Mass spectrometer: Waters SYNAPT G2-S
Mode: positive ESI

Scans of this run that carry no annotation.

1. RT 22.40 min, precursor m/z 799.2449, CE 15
msms = [(184.075, 61), (226.068, 46), (297.274, 47), (336.313, 100), (353.214, 46), (357.233, 61), (365.857, 57), (373.846, 49), (445.256, 51), (452.083, 49), (591.243, 67), (686.216, 54), (718.093, 51), (749.409, 66)]

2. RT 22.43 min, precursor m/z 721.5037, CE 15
msms = [(127.112, 44), (177.091, 44), (207.033, 74), (288.170, 54), (307.116, 52), (326.300, 62), (341.014, 100), (405.184, 74), (518.440, 48), (534.152, 58), (667.758, 46), (678.493, 46), (695.516, 70), (721.502, 48)]

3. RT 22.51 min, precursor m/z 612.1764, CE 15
msms = [(147.068, 41), (148.068, 41), (149.044, 35), (221.083, 48), (223.084, 38), (266.997, 63), (281.050, 65), (282.057, 44), (283.053, 35), (355.071, 100), (356.068, 79), (357.067, 99), (400.987, 47), (402.984, 70)]

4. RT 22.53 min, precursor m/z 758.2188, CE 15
msms = [(147.065, 24), (207.032, 15), (221.084, 27), (266.999, 11), (281.051, 100), (282.051, 23), (283.047, 17), (326.966, 18), (341.017, 44), (355.069, 16), (415.037, 13), (429.090, 9), (503.107, 15), (758.221, 14)]

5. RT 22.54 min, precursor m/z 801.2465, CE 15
msms = [(130.968, 57), (199.150, 54), (228.051, 57), (292.223, 64), (316.378, 77), (422.820, 74), (426.238, 100), (451.787, 59), (475.346, 57), (492.376, 80), (585.954, 64), (625.353, 56), (717.566, 87), (788.087, 67)]

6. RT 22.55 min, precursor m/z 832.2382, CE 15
msms = [(147.066, 18), (207.032, 20), (221.085, 51), (222.083, 15), (267.000, 40), (267.998, 11), (281.051, 80), (282.050, 18), (341.018, 25), (355.069, 100), (356.072, 31), (357.069, 21), (429.088, 11), (832.231, 12)]

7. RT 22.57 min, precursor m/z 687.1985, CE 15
msms = [(147.065, 33), (221.084, 34), (223.083, 26), (266.999, 49), (341.016, 100), (342.022, 46), (343.011, 92), (343.021, 32), (344.015, 62), (355.069, 36), (357.067, 51), (402.978, 36), (430.093, 28), (431.084, 47)]

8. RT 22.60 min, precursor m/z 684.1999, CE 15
msms = [(147.066, 29), (207.032, 29), (221.084, 39), (267.000, 24), (281.050, 22), (324.987, 14), (341.018, 100), (342.018, 26), (343.013, 16), (355.069, 42), (356.070, 12), (429.087, 48), (430.086, 17), (430.095, 12)]

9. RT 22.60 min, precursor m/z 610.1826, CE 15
msms = [(147.065, 15), (221.085, 50), (222.087, 11), (223.083, 11), (265.020, 10), (266.999, 68), (281.046, 22), (281.054, 27), (355.069, 100), (356.070, 22), (357.064, 10), (384.954, 10), (400.985, 19), (415.038, 12)]

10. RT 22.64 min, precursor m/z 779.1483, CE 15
msms = [(115.086, 4), (323.051, 4), (324.715, 4), (386.735, 4), (495.450, 5), (507.438, 14), (535.479, 4), (537.403, 5), (558.057, 11), (663.406, 4), (728.503, 4), (743.398, 4), (774.509, 8), (779.144, 100)]

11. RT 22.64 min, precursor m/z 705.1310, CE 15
msms = [(114.893, 29), (269.183, 28), (323.382, 14), (393.298, 16), (440.717, 27), (468.665, 19), (477.277, 22), (483.161, 18), (500.143, 16), (531.147, 14), (548.605, 15), (631.819, 19), (665.163, 14), (705.134, 100)]

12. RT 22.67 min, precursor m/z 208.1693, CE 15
msms = [(136.077, 8), (148.074, 4), (162.092, 9), (163.100, 8), (176.101, 4), (176.107, 27), (177.112, 4), (177.117, 6), (178.123, 46), (179.128, 6), (192.138, 95), (193.145, 54), (194.152, 8), (208.170, 100)]

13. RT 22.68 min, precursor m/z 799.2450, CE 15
msms = [(259.104, 53), (284.170, 57), (378.891, 93), (492.678, 71), (507.023, 56), (509.510, 61), (537.473, 84), (556.231, 59), (605.472, 99), (624.688, 47), (625.182, 100), (633.545, 79), (656.143, 49), (772.635, 73)]

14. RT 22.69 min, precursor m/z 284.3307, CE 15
msms = [(178.969, 4), (180.962, 4), (186.109, 3), (196.173, 4), (222.934, 5), (240.228, 6), (242.184, 4), (250.966, 8), (251.315, 5), (251.964, 4), (252.964, 5), (266.991, 4), (269.981, 5), (284.330, 100)]

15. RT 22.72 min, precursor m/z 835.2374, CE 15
msms = [(147.064, 27), (221.084, 59), (222.085, 22), (266.998, 41), (268.998, 19), (281.052, 82), (282.050, 29), (283.043, 25), (283.050, 34), (355.068, 100), (356.070, 55), (357.065, 62), (357.072, 20), (358.066, 22)]

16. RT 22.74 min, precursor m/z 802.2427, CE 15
msms = [(114.895, 26), (131.014, 100), (152.107, 36), (184.072, 63), (197.791, 26), (202.176, 43), (213.176, 64), (304.848, 36), (393.455, 39), (435.246, 30), (569.729, 36), (593.798, 28), (665.425, 36), (755.490, 26)]

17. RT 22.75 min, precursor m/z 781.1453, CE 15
msms = [(227.195, 28), (249.758, 49), (272.196, 14), (286.253, 12), (504.836, 13), (524.474, 13), (537.480, 18), (588.639, 13), (608.282, 15), (694.902, 13), (710.794, 15), (770.559, 21), (781.141, 81), (781.156, 100)]

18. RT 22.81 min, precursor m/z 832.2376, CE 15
msms = [(147.065, 17), (207.031, 23), (221.084, 40), (266.999, 25), (281.050, 65), (282.052, 18), (283.047, 8), (326.967, 12), (341.015, 21), (355.068, 100), (356.069, 35), (357.070, 9), (415.033, 10), (832.235, 15)]

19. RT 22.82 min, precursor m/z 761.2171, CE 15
msms = [(147.065, 48), (149.045, 21), (207.031, 30), (221.082, 37), (281.050, 100), (282.050, 70), (283.048, 85), (284.051, 19), (341.014, 21), (342.016, 36), (343.017, 59), (355.071, 20), (504.105, 19), (761.223, 19)]

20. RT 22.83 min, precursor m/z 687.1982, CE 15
msms = [(221.084, 64), (266.999, 45), (283.048, 32), (341.018, 100), (342.016, 79), (342.023, 34), (343.012, 66), (343.018, 57), (344.018, 56), (357.068, 69), (402.977, 38), (430.087, 46), (431.084, 93), (432.085, 48)]

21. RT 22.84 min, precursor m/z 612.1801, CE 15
msms = [(221.081, 48), (221.088, 29), (222.085, 28), (266.997, 81), (268.003, 28), (268.991, 28), (268.997, 27), (281.050, 60), (355.068, 83), (356.070, 84), (357.065, 100), (358.070, 60), (392.392, 49), (402.984, 30)]

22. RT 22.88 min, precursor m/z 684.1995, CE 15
msms = [(147.066, 20), (207.032, 36), (221.085, 39), (267.000, 35), (281.050, 27), (324.989, 11), (341.017, 100), (342.017, 44), (343.014, 22), (355.069, 36), (400.984, 18), (429.087, 57), (430.086, 27), (684.201, 17)]

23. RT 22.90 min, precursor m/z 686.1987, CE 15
msms = [(147.065, 53), (207.032, 45), (221.084, 42), (222.085, 39), (266.998, 34), (268.999, 29), (341.016, 100), (342.018, 91), (343.012, 69), (355.071, 38), (356.066, 31), (429.087, 30), (430.086, 79), (431.088, 46)]

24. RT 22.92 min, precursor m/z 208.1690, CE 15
msms = [(151.099, 13), (162.092, 26), (163.096, 5), (165.113, 4), (176.107, 31), (177.115, 17), (178.122, 58), (179.123, 9), (192.138, 100), (193.145, 71), (193.169, 4), (194.151, 3), (204.003, 4), (208.170, 94)]

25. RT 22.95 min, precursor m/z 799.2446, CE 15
msms = [(176.879, 54), (184.076, 100), (246.203, 54), (266.999, 74), (286.771, 52), (398.776, 76), (493.877, 62), (509.457, 82), (510.415, 68), (534.587, 56), (553.446, 56), (664.447, 60), (722.486, 62), (784.573, 80)]

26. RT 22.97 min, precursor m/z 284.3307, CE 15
msms = [(136.031, 4), (137.013, 3), (168.079, 4), (178.964, 6), (194.959, 4), (199.134, 3), (222.934, 4), (240.948, 4), (241.237, 4), (250.966, 10), (253.951, 5), (265.030, 3), (267.000, 7), (284.332, 100)]

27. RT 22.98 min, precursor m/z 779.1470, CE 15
msms = [(112.999, 6), (188.122, 4), (196.180, 4), (357.067, 4), (522.451, 6), (532.467, 4), (537.482, 11), (539.434, 4), (639.316, 5), (642.275, 5), (692.448, 5), (714.889, 8), (777.493, 4), (779.147, 100)]

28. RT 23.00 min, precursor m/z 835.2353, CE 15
msms = [(147.065, 37), (207.033, 29), (221.084, 43), (222.084, 19), (266.996, 24), (268.992, 18), (281.051, 43), (282.051, 32), (283.049, 28), (342.018, 20), (343.014, 32), (355.071, 100), (356.071, 54), (357.067, 71)]

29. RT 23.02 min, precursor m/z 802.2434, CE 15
msms = [(193.210, 100), (279.869, 9), (284.776, 10), (285.979, 9), (309.235, 15), (350.045, 9), (414.905, 20), (444.030, 15), (478.266, 9), (512.429, 10), (527.777, 9), (596.159, 11), (605.348, 10), (774.651, 10)]

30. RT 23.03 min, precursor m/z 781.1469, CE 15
msms = [(226.044, 48), (362.652, 7), (518.970, 6), (523.474, 6), (523.481, 14), (527.751, 9), (527.821, 9), (550.865, 7), (563.899, 6), (566.443, 6), (645.482, 6), (693.523, 9), (723.371, 6), (781.146, 100)]

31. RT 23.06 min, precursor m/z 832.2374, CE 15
msms = [(147.065, 21), (207.032, 19), (221.084, 45), (266.998, 34), (281.050, 68), (282.052, 19), (341.016, 30), (342.018, 10), (355.070, 100), (356.070, 36), (357.067, 19), (400.984, 11), (415.035, 12), (832.240, 17)]

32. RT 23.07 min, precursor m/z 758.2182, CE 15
msms = [(147.066, 19), (207.032, 23), (221.085, 25), (266.998, 12), (281.051, 100), (282.051, 26), (283.050, 18), (326.965, 19), (341.017, 42), (342.019, 13), (355.068, 16), (415.037, 11), (429.088, 17), (503.105, 14)]

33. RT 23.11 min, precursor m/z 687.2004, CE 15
msms = [(207.033, 49), (221.087, 33), (222.084, 40), (266.999, 37), (281.052, 40), (341.016, 57), (342.019, 67), (343.011, 58), (343.021, 64), (344.014, 31), (355.069, 36), (431.078, 36), (466.712, 100), (687.200, 26)]

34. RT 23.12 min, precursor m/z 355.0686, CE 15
msms = [(109.090, 46), (119.071, 45), (208.992, 39), (236.052, 34), (250.966, 73), (250.971, 100), (252.029, 31), (268.993, 53), (276.172, 41), (294.937, 43), (296.295, 55), (324.984, 42), (326.958, 43), (352.803, 42)]

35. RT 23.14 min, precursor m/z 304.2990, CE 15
msms = [(148.896, 5), (155.070, 5), (192.091, 5), (192.138, 5), (204.137, 5), (212.237, 100), (213.240, 27), (225.865, 5), (242.115, 9), (262.186, 7), (269.760, 5), (290.176, 5), (304.296, 59), (304.302, 38)]

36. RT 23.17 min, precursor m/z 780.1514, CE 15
msms = [(135.115, 12), (176.876, 10), (223.064, 23), (227.200, 10), (337.223, 13), (472.705, 13), (509.452, 17), (510.457, 15), (630.782, 11), (668.001, 12), (680.132, 10), (681.311, 10), (754.597, 11), (780.148, 100)]

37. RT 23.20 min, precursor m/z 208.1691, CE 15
msms = [(129.975, 3), (145.891, 3), (149.086, 3), (151.099, 4), (162.092, 13), (163.099, 6), (176.106, 25), (177.112, 11), (178.123, 41), (179.122, 4), (192.138, 73), (193.142, 23), (193.147, 31), (208.169, 100)]

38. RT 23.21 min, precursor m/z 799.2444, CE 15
msms = [(160.902, 82), (184.071, 37), (340.130, 41), (373.339, 48), (451.791, 47), (465.226, 36), (494.083, 38), (505.406, 42), (636.043, 40), (670.837, 100), (694.875, 34), (723.110, 33), (739.054, 34), (774.669, 38)]

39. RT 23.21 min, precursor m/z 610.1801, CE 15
msms = [(147.066, 34), (221.084, 66), (250.967, 12), (262.723, 29), (266.998, 88), (267.999, 21), (281.050, 54), (326.961, 20), (355.069, 100), (356.068, 41), (357.059, 8), (357.067, 31), (400.984, 31), (401.985, 10)]

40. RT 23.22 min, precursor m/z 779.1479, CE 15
msms = [(220.216, 6), (255.227, 6), (455.231, 6), (461.839, 7), (509.443, 6), (510.657, 7), (523.448, 5), (523.468, 10), (556.957, 8), (578.509, 5), (610.871, 7), (771.926, 6), (779.145, 100), (779.159, 50)]

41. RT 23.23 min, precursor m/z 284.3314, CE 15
msms = [(139.087, 5), (171.106, 9), (176.985, 6), (178.965, 8), (184.167, 7), (194.977, 8), (196.093, 7), (223.935, 7), (224.930, 7), (227.198, 8), (245.141, 5), (250.965, 27), (268.992, 6), (284.331, 100)]

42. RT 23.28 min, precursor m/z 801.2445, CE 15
msms = [(187.839, 63), (335.292, 63), (377.711, 64), (498.838, 62), (511.779, 62), (549.110, 71), (652.762, 62), (655.897, 94), (658.809, 77), (707.988, 100), (729.610, 65), (760.850, 97), (761.440, 74), (763.433, 63)]

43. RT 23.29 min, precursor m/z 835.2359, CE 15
msms = [(207.032, 20), (221.085, 46), (223.080, 21), (266.998, 38), (267.999, 26), (281.051, 73), (282.050, 20), (283.045, 38), (343.011, 23), (343.021, 20), (355.069, 44), (356.068, 71), (357.067, 100), (835.236, 28)]

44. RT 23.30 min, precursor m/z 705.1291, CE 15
msms = [(130.838, 100), (140.071, 8), (187.115, 11), (311.294, 6), (347.180, 7), (439.116, 6), (522.946, 7), (542.266, 6), (625.275, 7), (637.003, 8), (647.543, 7), (703.402, 6), (705.121, 69), (705.139, 45)]

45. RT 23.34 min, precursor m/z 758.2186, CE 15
msms = [(147.065, 18), (207.033, 18), (221.084, 24), (266.999, 11), (281.050, 100), (282.052, 23), (283.046, 10), (326.966, 14), (341.017, 43), (342.018, 17), (355.069, 19), (415.041, 9), (429.089, 11), (503.109, 12)]

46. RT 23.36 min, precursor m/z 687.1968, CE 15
msms = [(147.065, 44), (207.032, 72), (221.085, 67), (266.999, 30), (281.055, 33), (341.017, 100), (342.019, 86), (343.015, 97), (355.072, 45), (356.068, 35), (357.061, 40), (402.980, 47), (431.092, 34), (432.084, 38)]

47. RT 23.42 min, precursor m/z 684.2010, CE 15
msms = [(147.064, 20), (207.032, 27), (221.084, 41), (266.997, 33), (281.051, 21), (341.017, 100), (342.017, 35), (343.014, 17), (355.069, 35), (400.982, 19), (429.088, 53), (430.086, 20), (431.086, 16), (684.206, 19)]

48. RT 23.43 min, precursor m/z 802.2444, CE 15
msms = [(176.876, 52), (233.230, 100), (262.181, 60), (273.806, 48), (283.258, 62), (286.770, 50), (402.164, 44), (405.206, 62), (429.778, 44), (459.840, 60), (543.234, 60), (546.588, 60), (774.650, 83), (784.532, 85)]

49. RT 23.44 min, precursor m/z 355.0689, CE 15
msms = [(186.992, 38), (196.089, 49), (224.945, 31), (250.968, 63), (256.942, 49), (265.020, 32), (266.995, 97), (268.303, 41), (268.991, 66), (277.167, 42), (280.237, 42), (338.223, 38), (339.185, 100), (339.191, 34)]

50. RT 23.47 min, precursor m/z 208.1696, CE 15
msms = [(136.073, 3), (150.091, 3), (154.127, 3), (162.091, 13), (163.098, 3), (165.113, 3), (176.105, 6), (176.109, 19), (177.115, 7), (178.122, 33), (182.960, 3), (192.138, 100), (193.145, 51), (208.168, 96)]

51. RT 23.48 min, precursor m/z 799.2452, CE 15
msms = [(117.960, 54), (142.079, 45), (214.934, 38), (374.937, 54), (414.472, 100), (449.365, 36), (502.804, 49), (586.890, 36), (592.863, 54), (638.174, 39), (646.365, 43), (698.165, 43), (709.517, 37), (739.786, 39)]

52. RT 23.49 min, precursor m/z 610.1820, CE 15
msms = [(143.913, 12), (147.065, 28), (207.032, 14), (221.085, 34), (267.000, 65), (268.000, 12), (268.996, 12), (281.050, 49), (282.052, 19), (326.968, 16), (355.070, 100), (356.067, 22), (400.982, 12), (402.983, 11)]

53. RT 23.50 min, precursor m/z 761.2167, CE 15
msms = [(147.067, 40), (207.032, 29), (221.082, 28), (222.083, 16), (266.996, 22), (281.051, 100), (282.049, 36), (283.048, 71), (341.018, 22), (342.017, 15), (356.070, 17), (417.033, 25), (431.093, 17), (761.220, 34)]

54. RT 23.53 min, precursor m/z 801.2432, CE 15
msms = [(223.758, 48), (373.394, 40), (395.848, 42), (415.477, 44), (437.310, 39), (521.794, 61), (537.107, 53), (541.997, 49), (610.710, 55), (643.872, 54), (648.566, 44), (653.401, 100), (659.941, 42), (683.971, 65)]

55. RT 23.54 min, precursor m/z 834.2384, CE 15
msms = [(147.067, 19), (221.084, 37), (222.087, 12), (266.999, 24), (281.050, 80), (282.052, 30), (283.049, 21), (341.016, 24), (355.070, 100), (356.069, 42), (356.078, 18), (357.068, 37), (415.670, 13), (834.247, 11)]

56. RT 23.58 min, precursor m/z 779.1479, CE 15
msms = [(109.099, 4), (177.109, 4), (285.241, 5), (401.305, 5), (426.700, 4), (451.253, 5), (505.425, 4), (507.440, 9), (521.465, 5), (535.476, 6), (537.469, 4), (538.568, 4), (551.301, 4), (779.148, 100)]

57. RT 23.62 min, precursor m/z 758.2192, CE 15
msms = [(147.066, 20), (207.032, 16), (221.084, 32), (266.999, 16), (281.051, 100), (282.053, 21), (283.047, 14), (326.964, 15), (341.017, 43), (343.016, 13), (355.068, 25), (415.034, 17), (429.088, 16), (758.220, 19)]

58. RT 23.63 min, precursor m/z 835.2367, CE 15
msms = [(207.032, 23), (221.084, 65), (222.082, 26), (223.081, 19), (266.995, 20), (268.996, 24), (281.050, 100), (282.053, 20), (283.049, 54), (355.068, 82), (356.066, 28), (356.074, 31), (357.065, 81), (835.237, 25)]

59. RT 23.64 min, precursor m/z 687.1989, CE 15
msms = [(147.064, 30), (207.033, 33), (221.086, 22), (266.999, 19), (325.987, 18), (341.014, 29), (341.021, 32), (342.014, 24), (343.008, 24), (343.016, 100), (344.013, 38), (430.091, 33), (431.090, 28), (432.089, 20)]

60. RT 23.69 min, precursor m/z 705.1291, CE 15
msms = [(101.056, 5), (320.218, 5), (332.908, 10), (355.068, 11), (358.766, 5), (394.157, 6), (448.782, 5), (507.512, 5), (612.330, 8), (620.375, 9), (656.864, 7), (690.540, 6), (695.361, 9), (705.132, 100)]

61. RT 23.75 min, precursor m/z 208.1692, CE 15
msms = [(124.891, 4), (136.076, 4), (148.074, 4), (152.106, 5), (162.091, 20), (165.115, 7), (176.108, 25), (177.114, 18), (178.121, 42), (179.127, 4), (192.138, 92), (193.145, 59), (194.144, 4), (208.170, 100)]

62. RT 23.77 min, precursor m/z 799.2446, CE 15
msms = [(124.999, 100), (176.873, 66), (178.788, 90), (320.254, 68), (358.072, 60), (403.661, 82), (601.513, 54), (637.123, 64), (646.892, 52), (666.704, 64), (666.821, 56), (677.435, 56), (693.253, 52), (708.256, 78)]

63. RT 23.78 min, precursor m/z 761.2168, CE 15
msms = [(207.032, 30), (221.086, 20), (223.080, 19), (281.046, 34), (281.052, 100), (282.051, 43), (283.052, 79), (324.986, 19), (341.018, 41), (342.017, 36), (343.015, 45), (357.067, 19), (504.103, 19), (761.212, 34)]

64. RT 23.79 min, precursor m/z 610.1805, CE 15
msms = [(147.066, 24), (221.084, 42), (221.090, 12), (222.083, 13), (265.019, 12), (266.998, 85), (268.998, 12), (281.052, 61), (282.054, 12), (355.070, 100), (356.073, 28), (357.066, 26), (400.982, 36), (401.983, 14)]

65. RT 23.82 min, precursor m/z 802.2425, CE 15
msms = [(184.075, 68), (389.814, 73), (452.470, 62), (461.808, 68), (472.765, 62), (532.648, 62), (547.479, 100), (665.415, 75), (729.006, 73), (732.171, 75), (734.975, 75), (751.724, 89), (774.659, 86), (793.776, 79)]

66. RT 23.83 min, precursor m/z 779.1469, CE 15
msms = [(155.175, 12), (160.898, 4), (170.152, 5), (266.259, 4), (483.384, 5), (499.153, 5), (521.086, 6), (645.989, 4), (653.599, 7), (655.234, 4), (687.742, 5), (708.592, 4), (728.304, 5), (779.150, 100)]

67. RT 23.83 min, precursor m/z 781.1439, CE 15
msms = [(109.939, 8), (112.897, 5), (117.091, 7), (126.098, 5), (287.753, 7), (305.190, 5), (341.232, 5), (412.764, 7), (477.382, 6), (523.463, 5), (551.490, 5), (613.808, 5), (759.616, 5), (781.145, 100)]

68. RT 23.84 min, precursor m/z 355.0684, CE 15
msms = [(103.054, 27), (167.073, 35), (177.895, 28), (203.019, 44), (222.932, 27), (222.943, 32), (250.969, 32), (252.967, 38), (266.991, 41), (266.998, 26), (267.996, 100), (324.991, 32), (326.957, 49), (341.017, 64)]

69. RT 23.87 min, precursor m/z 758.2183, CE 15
msms = [(147.066, 39), (207.032, 17), (221.084, 32), (266.998, 20), (281.051, 100), (282.051, 30), (283.048, 16), (326.966, 21), (341.018, 49), (342.017, 14), (355.069, 19), (415.035, 12), (429.088, 17), (758.218, 13)]

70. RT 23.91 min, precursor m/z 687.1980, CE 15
msms = [(207.032, 36), (221.084, 31), (223.077, 20), (267.998, 17), (281.052, 22), (283.051, 16), (341.018, 53), (342.019, 27), (343.016, 100), (355.069, 16), (357.072, 28), (429.084, 32), (431.087, 49), (687.207, 17)]

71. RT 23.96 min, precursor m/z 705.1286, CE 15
msms = [(114.893, 8), (184.077, 9), (241.087, 13), (248.882, 7), (253.182, 7), (303.127, 7), (331.230, 8), (372.120, 8), (430.279, 9), (536.109, 12), (628.765, 8), (659.493, 7), (677.480, 8), (705.129, 100)]

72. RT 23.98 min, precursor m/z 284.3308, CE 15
msms = [(129.072, 17), (178.875, 8), (180.963, 7), (196.975, 11), (200.123, 7), (222.936, 9), (227.929, 7), (240.232, 9), (250.966, 27), (261.171, 8), (267.000, 20), (269.995, 7), (284.327, 46), (284.333, 100)]

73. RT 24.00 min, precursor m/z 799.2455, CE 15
msms = [(127.997, 75), (222.070, 84), (362.723, 75), (378.205, 77), (481.865, 94), (491.259, 100), (540.648, 81), (544.323, 81), (553.171, 78), (568.525, 90), (643.711, 83), (652.591, 90), (729.311, 78), (752.231, 94)]

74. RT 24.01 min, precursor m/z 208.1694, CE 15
msms = [(137.082, 3), (148.076, 4), (162.089, 11), (163.095, 6), (165.114, 5), (176.108, 18), (177.113, 14), (178.122, 30), (179.127, 5), (192.138, 85), (193.145, 59), (193.170, 11), (194.149, 5), (208.170, 100)]

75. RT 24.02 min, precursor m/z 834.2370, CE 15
msms = [(207.031, 20), (221.084, 57), (223.079, 18), (267.000, 20), (281.049, 49), (282.050, 37), (283.045, 28), (341.016, 28), (355.070, 100), (356.065, 25), (356.074, 32), (357.068, 32), (490.865, 26), (834.243, 25)]

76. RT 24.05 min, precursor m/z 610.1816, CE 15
msms = [(147.066, 20), (221.086, 24), (222.086, 8), (266.999, 71), (267.997, 13), (268.007, 9), (281.048, 28), (281.055, 13), (282.050, 9), (355.069, 100), (356.073, 16), (357.067, 11), (384.948, 11), (400.986, 12)]

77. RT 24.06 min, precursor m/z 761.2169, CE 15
msms = [(147.066, 51), (207.032, 30), (223.082, 27), (281.051, 100), (282.052, 70), (283.049, 68), (341.016, 32), (342.019, 22), (343.014, 46), (355.068, 20), (356.065, 19), (431.088, 22), (505.110, 23), (761.211, 31)]

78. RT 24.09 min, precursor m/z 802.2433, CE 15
msms = [(184.075, 56), (201.109, 58), (262.925, 55), (366.814, 100), (547.272, 60), (586.454, 84), (590.776, 58), (602.753, 67), (670.391, 56), (709.136, 62), (723.335, 80), (739.293, 55), (742.302, 64), (787.892, 65)]

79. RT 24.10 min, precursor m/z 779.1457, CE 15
msms = [(187.118, 5), (283.264, 7), (311.295, 5), (409.804, 5), (509.454, 16), (560.822, 6), (656.659, 5), (690.552, 6), (709.161, 5), (724.075, 9), (738.300, 6), (746.939, 6), (766.066, 5), (779.148, 100)]

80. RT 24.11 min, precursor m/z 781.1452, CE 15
msms = [(116.893, 11), (239.177, 17), (255.235, 8), (312.091, 11), (332.261, 11), (438.838, 9), (454.233, 8), (535.472, 8), (600.008, 8), (626.183, 14), (637.808, 8), (779.147, 8), (781.135, 28), (781.150, 100)]

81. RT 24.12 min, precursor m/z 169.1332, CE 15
msms = [(144.080, 100), (169.130, 39)]

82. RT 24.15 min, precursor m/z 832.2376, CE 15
msms = [(147.066, 20), (207.033, 26), (221.081, 32), (221.087, 31), (222.085, 18), (266.998, 33), (281.051, 91), (282.052, 25), (283.048, 17), (326.964, 19), (341.019, 42), (355.069, 100), (356.069, 50), (832.234, 19)]

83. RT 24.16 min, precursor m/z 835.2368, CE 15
msms = [(147.065, 15), (207.032, 25), (221.083, 46), (222.087, 17), (223.082, 23), (266.996, 19), (268.994, 17), (281.050, 47), (282.049, 43), (342.015, 18), (343.015, 15), (355.067, 74), (356.066, 36), (357.064, 100)]

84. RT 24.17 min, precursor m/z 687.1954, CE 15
msms = [(147.066, 27), (221.083, 57), (223.084, 30), (268.994, 31), (282.054, 30), (283.049, 23), (341.018, 77), (342.015, 38), (343.011, 55), (343.019, 100), (429.085, 40), (431.080, 36), (431.090, 34), (432.084, 44)]

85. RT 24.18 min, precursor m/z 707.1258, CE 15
msms = [(101.060, 14), (236.151, 10), (255.053, 15), (361.318, 16), (367.109, 65), (409.330, 12), (412.918, 75), (628.273, 15), (633.621, 11), (638.808, 13), (661.459, 12), (693.171, 25), (693.183, 34), (707.131, 100)]

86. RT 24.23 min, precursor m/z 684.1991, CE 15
msms = [(147.066, 24), (207.033, 32), (221.085, 35), (266.998, 25), (281.050, 28), (324.986, 11), (341.017, 100), (342.016, 23), (343.013, 20), (355.069, 38), (400.983, 23), (429.086, 43), (430.086, 17), (684.197, 12)]

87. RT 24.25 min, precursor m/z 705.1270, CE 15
msms = [(109.102, 15), (199.167, 6), (371.298, 14), (393.338, 7), (431.084, 12), (479.375, 7), (502.181, 7), (511.905, 31), (565.786, 11), (612.676, 9), (641.657, 12), (703.540, 8), (705.117, 37), (705.129, 100)]

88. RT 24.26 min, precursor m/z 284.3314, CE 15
msms = [(100.955, 5), (119.074, 10), (148.117, 5), (172.115, 4), (178.965, 7), (191.181, 4), (207.997, 4), (222.934, 11), (223.935, 5), (250.968, 18), (252.947, 4), (266.994, 11), (269.977, 6), (284.330, 100)]

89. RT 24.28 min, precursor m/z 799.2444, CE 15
msms = [(228.245, 72), (317.031, 76), (421.176, 67), (463.329, 81), (594.884, 67), (617.686, 67), (624.240, 100), (644.698, 70), (645.238, 78), (671.051, 73), (677.223, 74), (678.128, 66), (750.396, 95), (774.904, 77)]

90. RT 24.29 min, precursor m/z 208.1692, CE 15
msms = [(136.077, 5), (151.097, 7), (162.092, 7), (165.113, 5), (176.107, 22), (177.115, 8), (178.117, 11), (178.122, 41), (179.127, 6), (192.138, 100), (193.145, 37), (193.171, 5), (194.149, 6), (208.169, 85)]

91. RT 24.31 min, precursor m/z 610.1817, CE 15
msms = [(147.066, 39), (147.070, 11), (221.084, 38), (222.085, 10), (265.020, 13), (267.000, 57), (268.001, 9), (281.050, 43), (282.055, 11), (355.069, 100), (356.070, 31), (357.068, 13), (400.983, 22), (416.033, 13)]
